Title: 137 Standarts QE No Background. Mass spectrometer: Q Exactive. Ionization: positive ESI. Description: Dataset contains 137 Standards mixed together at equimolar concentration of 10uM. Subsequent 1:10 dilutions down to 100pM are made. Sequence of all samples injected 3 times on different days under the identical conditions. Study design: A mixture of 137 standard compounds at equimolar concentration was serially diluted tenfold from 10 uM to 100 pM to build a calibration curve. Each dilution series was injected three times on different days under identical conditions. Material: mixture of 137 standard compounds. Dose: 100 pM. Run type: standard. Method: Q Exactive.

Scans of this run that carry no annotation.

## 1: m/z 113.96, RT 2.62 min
79.0549; 119 / 90.9483; 999 / 91.0580; 140 / 96.0814; 75 / 97.0654; 20 / 108.9587; 78

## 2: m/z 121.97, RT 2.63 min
80.9457; 771 / 98.9561; 226 / 116.9666; 999

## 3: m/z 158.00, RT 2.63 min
78.9977; 131 / 97.0081; 288 / 102.0919; 24 / 106.9924; 955 / 125.0028; 999 / 139.9824; 21 / 158.0028; 57

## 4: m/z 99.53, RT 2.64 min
76.9989; 45 / 77.9993; 21 / 78.9996; 33 / 79.0184; 255 / 79.0548; 148 / 80.9458; 204 / 81.0706; 773 / 81.9456; 20 / 83.0862; 144 / 86.0042; 215 / 87.0046; 105 / 88.0049; 999 / 97.0101; 277

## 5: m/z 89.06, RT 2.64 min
77.9995; 246 / 86.0078; 39 / 87.0047; 999 / 89.0604; 23

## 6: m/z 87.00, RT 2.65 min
77.9994; 999

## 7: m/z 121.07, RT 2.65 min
79.0552; 30 / 79.9496; 647 / 80.9457; 27 / 91.0548; 187 / 93.0704; 877 / 95.0500; 36 / 97.9600; 191 / 105.0702; 35 / 115.9704; 999

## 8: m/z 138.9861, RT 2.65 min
79.9495; 231 / 83.0497; 30 / 84.9603; 24 / 93.0705; 41 / 95.0860; 23 / 97.0652; 31 / 97.9599; 95 / 114.9714; 31 / 115.9704; 999 / 116.9723; 33 / 121.0289; 84 / 121.1016; 31 / 138.9861; 668

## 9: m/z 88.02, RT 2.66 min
76.9982; 262 / 77.0021; 323 / 85.0076; 221 / 86.0037; 999 / 86.0077; 799 / 88.0220; 874

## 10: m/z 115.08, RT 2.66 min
79.0547; 101 / 90.9484; 31 / 97.0292; 26 / 97.0654; 999 / 97.1014; 36

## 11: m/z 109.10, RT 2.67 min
76.9986; 42 / 79.0549; 148 / 80.9459; 46 / 81.0341; 245 / 81.0705; 465 / 82.0736; 47 / 86.0037; 59 / 95.0090; 39 / 109.1016; 999

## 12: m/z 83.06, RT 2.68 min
80.0350; 578 / 83.0609; 999

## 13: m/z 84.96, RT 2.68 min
79.0244; 10 / 84.9604; 999

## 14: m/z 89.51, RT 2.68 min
77.9994; 254 / 87.0047; 999

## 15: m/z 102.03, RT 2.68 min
78.9977; 324 / 79.0186; 999 / 84.0531; 286 / 88.0239; 430 / 97.0082; 644

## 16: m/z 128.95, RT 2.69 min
83.0497; 83 / 83.0862; 346 / 87.0811; 20 / 87.9449; 29 / 88.9690; 121 / 93.0705; 44 / 101.0602; 40 / 105.9556; 26 / 111.0445; 36 / 111.0808; 311 / 128.9510; 999

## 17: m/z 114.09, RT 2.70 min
79.0549; 41 / 90.9483; 604 / 91.0579; 83 / 96.0815; 37 / 108.9587; 39 / 114.0917; 999

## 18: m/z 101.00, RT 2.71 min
83.0498; 999 / 83.0865; 30 / 89.0024; 140 / 91.9029; 22 / 98.0078; 34

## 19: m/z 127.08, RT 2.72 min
79.0548; 90 / 80.9458; 397 / 81.0705; 800 / 84.9604; 999 / 85.0290; 73 / 85.0654; 227 / 85.9636; 392 / 98.9561; 62 / 102.9707; 74 / 109.0651; 335 / 109.1015; 706 / 116.9661; 832

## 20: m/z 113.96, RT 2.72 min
79.0549; 83 / 90.9482; 999 / 91.0578; 148 / 96.0814; 49 / 108.9587; 59

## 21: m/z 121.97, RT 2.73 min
80.9458; 806 / 98.9561; 218 / 116.9665; 999

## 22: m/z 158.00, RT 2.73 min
78.9977; 118 / 97.0083; 272 / 102.0920; 28 / 106.9924; 848 / 125.0028; 999 / 158.0031; 28

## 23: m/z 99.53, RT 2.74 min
76.9990; 99 / 77.9996; 23 / 79.0186; 339 / 79.0550; 181 / 80.9457; 227 / 81.0705; 999 / 81.9461; 27 / 82.0740; 39 / 83.0863; 143 / 86.0041; 200 / 87.0046; 50 / 88.0048; 961 / 97.0100; 333

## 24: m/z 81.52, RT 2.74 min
79.0185; 999 / 79.0549; 782

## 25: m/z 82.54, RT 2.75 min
75.2120; 123 / 80.0351; 999

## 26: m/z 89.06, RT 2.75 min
77.9995; 266 / 86.0040; 35 / 87.0047; 999

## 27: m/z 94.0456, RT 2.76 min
80.0351; 999 / 80.9456; 224 / 82.0146; 354

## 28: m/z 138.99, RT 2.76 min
79.9495; 219 / 83.0499; 44 / 93.0704; 43 / 97.0655; 26 / 97.9599; 94 / 114.9711; 28 / 115.9704; 999 / 116.9725; 56 / 121.0288; 106 / 121.1013; 35 / 138.9860; 686

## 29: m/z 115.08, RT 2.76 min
78.9501; 33 / 79.0550; 59 / 90.9484; 60 / 91.9490; 52 / 94.0699; 28 / 97.0290; 66 / 97.0654; 999 / 97.1016; 38

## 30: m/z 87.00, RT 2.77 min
85.0077; 999

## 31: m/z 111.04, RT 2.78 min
79.0186; 187 / 83.0497; 437 / 83.0863; 112 / 84.9380; 71 / 87.0049; 85 / 88.0048; 999 / 91.0549; 380 / 93.0705; 853 / 95.0498; 112 / 97.0101; 336 / 106.0049; 84

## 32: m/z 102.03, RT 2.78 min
78.9976; 63 / 79.0186; 999 / 84.0531; 50 / 88.0237; 259 / 97.0082; 264

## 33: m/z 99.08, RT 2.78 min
77.9994; 164 / 79.0185; 34 / 79.0549; 192 / 80.9457; 466 / 81.0705; 999 / 87.0047; 762 / 88.0048; 558 / 90.9482; 96 / 97.0101; 198 / 99.0810; 319

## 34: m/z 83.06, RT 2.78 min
80.0351; 153 / 81.0342; 104 / 83.0609; 999

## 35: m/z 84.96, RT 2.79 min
84.8885; 11 / 84.9604; 999 / 85.0291; 229 / 85.0515; 20 / 85.0654; 134

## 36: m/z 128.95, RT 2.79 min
83.0499; 90 / 83.0861; 467 / 85.0650; 20 / 87.9452; 42 / 88.9687; 154 / 90.9484; 19 / 91.0549; 18 / 93.0705; 38 / 101.0602; 75 / 111.0807; 300 / 123.9667; 18 / 128.9510; 999

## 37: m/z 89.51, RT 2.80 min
77.9995; 250 / 87.0047; 999

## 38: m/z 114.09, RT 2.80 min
79.0550; 38 / 90.9483; 596 / 91.0580; 86 / 96.0814; 40 / 108.9588; 43 / 114.0917; 999

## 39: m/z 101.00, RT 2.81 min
82.9426; 61 / 83.0498; 999 / 83.0862; 29 / 89.0026; 150 / 98.0079; 66

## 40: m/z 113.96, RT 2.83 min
79.0550; 56 / 90.9483; 999 / 91.0018; 52 / 91.0579; 126 / 96.0813; 61 / 108.9586; 55

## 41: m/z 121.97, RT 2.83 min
80.9457; 752 / 98.9561; 212 / 116.9665; 999

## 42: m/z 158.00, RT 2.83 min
78.9978; 153 / 97.0081; 226 / 102.0919; 32 / 106.9924; 840 / 125.0028; 999

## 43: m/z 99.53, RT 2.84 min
76.9991; 128 / 79.0184; 270 / 79.0549; 152 / 80.9458; 204 / 81.0705; 831 / 83.0861; 167 / 86.0042; 247 / 87.0047; 119 / 88.0049; 999 / 91.9738; 31 / 95.0092; 40 / 97.0102; 393

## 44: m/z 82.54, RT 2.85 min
80.0352; 999

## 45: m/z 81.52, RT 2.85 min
79.0186; 692 / 79.0549; 999

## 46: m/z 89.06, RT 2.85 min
77.9995; 245 / 86.0071; 30 / 87.0047; 999 / 89.0604; 24

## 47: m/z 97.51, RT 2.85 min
76.9989; 272 / 79.0551; 153 / 79.9497; 113 / 86.0078; 999 / 88.0047; 69 / 90.9484; 227

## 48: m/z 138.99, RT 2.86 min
79.9496; 261 / 83.0498; 62 / 93.0704; 45 / 97.0654; 33 / 97.9598; 104 / 114.9713; 28 / 115.9704; 999 / 116.9722; 48 / 121.0285; 117 / 121.1017; 51 / 138.9861; 631

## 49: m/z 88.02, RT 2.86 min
76.9988; 285 / 77.0028; 155 / 86.0037; 681 / 86.0073; 999 / 88.0224; 304

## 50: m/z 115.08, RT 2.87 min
79.0550; 70 / 87.0447; 44 / 90.9479; 93 / 97.0653; 999

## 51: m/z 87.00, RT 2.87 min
77.9998; 999

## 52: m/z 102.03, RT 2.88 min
78.9980; 71 / 79.0186; 999 / 82.9928; 50 / 84.0532; 83 / 88.0238; 358 / 97.0081; 501

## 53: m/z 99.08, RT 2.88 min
77.9995; 205 / 78.9994; 23 / 79.0185; 82 / 79.0549; 191 / 80.9458; 489 / 81.0706; 999 / 87.0047; 697 / 88.0048; 485 / 90.9482; 85 / 97.0101; 211 / 99.0810; 297

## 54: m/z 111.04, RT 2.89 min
79.0185; 225 / 83.0497; 227 / 83.0860; 76 / 87.0048; 72 / 88.0048; 999 / 91.0548; 287 / 93.0705; 599 / 97.0102; 275 / 108.0202; 50

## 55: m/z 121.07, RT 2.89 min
76.9990; 24 / 78.9502; 24 / 79.9496; 713 / 91.0549; 208 / 93.0705; 999 / 95.0497; 53 / 97.9602; 166 / 115.9704; 898

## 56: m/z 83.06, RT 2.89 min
80.0353; 387 / 83.0608; 999

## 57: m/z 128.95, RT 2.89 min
83.0498; 40 / 83.0862; 584 / 84.0452; 23 / 87.0811; 38 / 87.9449; 36 / 88.9692; 131 / 91.0551; 26 / 93.0705; 89 / 101.0604; 85 / 105.9555; 24 / 111.0809; 388 / 118.9634; 27 / 128.9509; 999

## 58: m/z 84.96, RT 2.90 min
84.9604; 999 / 85.0291; 233 / 85.0516; 44 / 85.0657; 131

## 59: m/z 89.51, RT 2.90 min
77.9995; 250 / 87.0047; 999

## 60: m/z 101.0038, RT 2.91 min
82.0118; 32 / 82.9425; 28 / 83.0498; 999 / 83.0860; 25 / 84.0896; 20 / 89.0027; 151 / 98.0079; 26 / 101.0037; 23

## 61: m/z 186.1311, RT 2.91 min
75.0267; 204 / 79.0217; 194 / 89.0896; 46 / 93.0372; 347 / 95.0166; 112 / 107.0533; 49 / 113.9640; 55 / 127.0940; 85 / 128.1185; 40 / 143.0603; 51 / 145.1044; 357 / 162.9074; 85 / 163.1150; 999

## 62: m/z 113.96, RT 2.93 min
79.0550; 70 / 86.0608; 20 / 90.9483; 999 / 91.0581; 129 / 96.0814; 51 / 108.9587; 75

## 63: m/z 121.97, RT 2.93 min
80.9458; 797 / 98.9562; 205 / 116.9666; 999

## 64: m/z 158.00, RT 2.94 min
78.9975; 133 / 97.0082; 217 / 102.0918; 68 / 106.9924; 847 / 125.0029; 999 / 158.0031; 27

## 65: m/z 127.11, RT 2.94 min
79.0550; 101 / 80.9457; 358 / 81.0706; 701 / 83.0861; 59 / 84.9604; 999 / 85.0655; 307 / 85.9638; 303 / 98.9563; 72 / 101.0912; 42 / 102.9713; 64 / 109.0652; 559 / 109.1015; 666 / 116.9663; 656 / 127.1120; 245

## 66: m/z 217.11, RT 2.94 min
83.0497; 57 / 84.9603; 48 / 85.0271; 46 / 89.0604; 62 / 95.0291; 43 / 101.0603; 92 / 111.0445; 564 / 129.0550; 80 / 130.0314; 70 / 155.0705; 920 / 173.0810; 999 / 193.9478; 244 / 199.0970; 72 / 217.1068; 787

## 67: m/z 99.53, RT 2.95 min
76.9991; 77 / 79.0185; 70 / 79.0549; 205 / 80.9457; 268 / 81.0706; 999 / 81.9458; 45 / 83.0861; 158 / 86.0043; 280 / 87.0045; 40 / 88.0048; 880 / 95.0094; 68 / 97.0102; 398

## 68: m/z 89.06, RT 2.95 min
77.9995; 278 / 86.0072; 31 / 87.0047; 999

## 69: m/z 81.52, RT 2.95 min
79.0186; 712 / 79.0550; 999

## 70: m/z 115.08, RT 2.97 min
78.9502; 31 / 79.0550; 57 / 91.9488; 48 / 94.1009; 26 / 97.0287; 31 / 97.0654; 999

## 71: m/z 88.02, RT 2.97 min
76.9983; 113 / 77.9886; 91 / 79.0185; 176 / 86.0042; 999 / 86.0081; 299 / 88.0222; 435

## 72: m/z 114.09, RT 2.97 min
79.0549; 44 / 86.0604; 13 / 90.9483; 568 / 91.0581; 106 / 96.0813; 35 / 97.0652; 14 / 108.9588; 49 / 114.0918; 999

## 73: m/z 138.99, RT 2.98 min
79.9496; 270 / 83.0499; 36 / 93.0703; 41 / 95.0860; 33 / 97.9600; 123 / 115.9704; 999 / 116.9728; 54 / 121.0287; 122 / 121.1013; 42 / 138.9861; 712

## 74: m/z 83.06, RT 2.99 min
80.0350; 625 / 83.0609; 999

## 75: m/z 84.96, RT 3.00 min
84.9604; 999 / 85.0290; 201 / 85.0516; 22 / 85.0654; 161

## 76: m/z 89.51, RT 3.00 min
75.4967; 61 / 77.9994; 246 / 87.0047; 999 / 87.5063; 26

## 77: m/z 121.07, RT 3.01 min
79.0551; 61 / 79.9495; 707 / 91.0548; 282 / 93.0704; 999 / 95.0495; 37 / 97.9598; 171 / 115.9704; 948

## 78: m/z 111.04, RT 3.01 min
78.9998; 84 / 79.0185; 130 / 81.0707; 112 / 83.0498; 384 / 88.0048; 999 / 91.0548; 435 / 93.0703; 904 / 95.0497; 109 / 97.0101; 350

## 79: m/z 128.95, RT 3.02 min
79.0596; 20 / 83.0497; 97 / 83.0862; 522 / 87.0450; 24 / 87.9452; 40 / 87.9563; 25 / 88.9690; 111 / 93.0704; 40 / 101.0603; 47 / 111.0442; 28 / 111.0809; 419 / 128.9510; 999

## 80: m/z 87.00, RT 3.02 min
77.9995; 999

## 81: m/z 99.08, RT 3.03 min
77.9995; 177 / 78.9997; 26 / 79.0186; 106 / 79.0549; 169 / 80.9457; 368 / 81.0706; 999 / 87.0047; 672 / 88.0049; 463 / 90.9482; 30 / 97.0102; 121 / 99.0809; 330

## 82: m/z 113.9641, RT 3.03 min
79.0550; 96 / 86.0608; 26 / 90.9483; 999 / 91.0580; 142 / 96.0814; 66 / 108.9587; 33 / 113.9641; 436

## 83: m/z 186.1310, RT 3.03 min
75.0268; 195 / 77.0061; 114 / 79.0217; 253 / 86.0599; 28 / 93.0371; 252 / 95.0164; 135 / 107.0530; 68 / 123.1174; 33 / 127.0947; 106 / 145.1045; 320 / 147.8236; 30 / 153.0468; 32 / 163.1150; 999

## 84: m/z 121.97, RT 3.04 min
80.9457; 749 / 98.9562; 218 / 116.9665; 999

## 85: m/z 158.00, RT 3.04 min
78.9978; 128 / 97.0081; 256 / 102.0919; 71 / 106.9924; 862 / 111.9687; 22 / 125.0028; 999 / 139.9825; 28 / 158.0030; 67

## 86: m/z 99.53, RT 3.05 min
76.9990; 120 / 79.0183; 343 / 79.0549; 178 / 80.9458; 206 / 81.0705; 879 / 83.0863; 137 / 85.8679; 23 / 86.0040; 230 / 87.0044; 27 / 88.0049; 999 / 95.0094; 32 / 95.8554; 23 / 97.0100; 396

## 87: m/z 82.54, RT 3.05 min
80.0351; 999 / 80.0584; 100

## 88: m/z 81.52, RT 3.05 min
79.0185; 999 / 79.0550; 793

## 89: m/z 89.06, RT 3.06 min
77.9994; 291 / 87.0047; 999 / 89.0604; 28

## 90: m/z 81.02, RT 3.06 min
77.1055; 6 / 79.0187; 45 / 79.0550; 233 / 81.0177; 999

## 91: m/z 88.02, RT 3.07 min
76.9988; 462 / 86.0077; 999 / 88.0221; 189
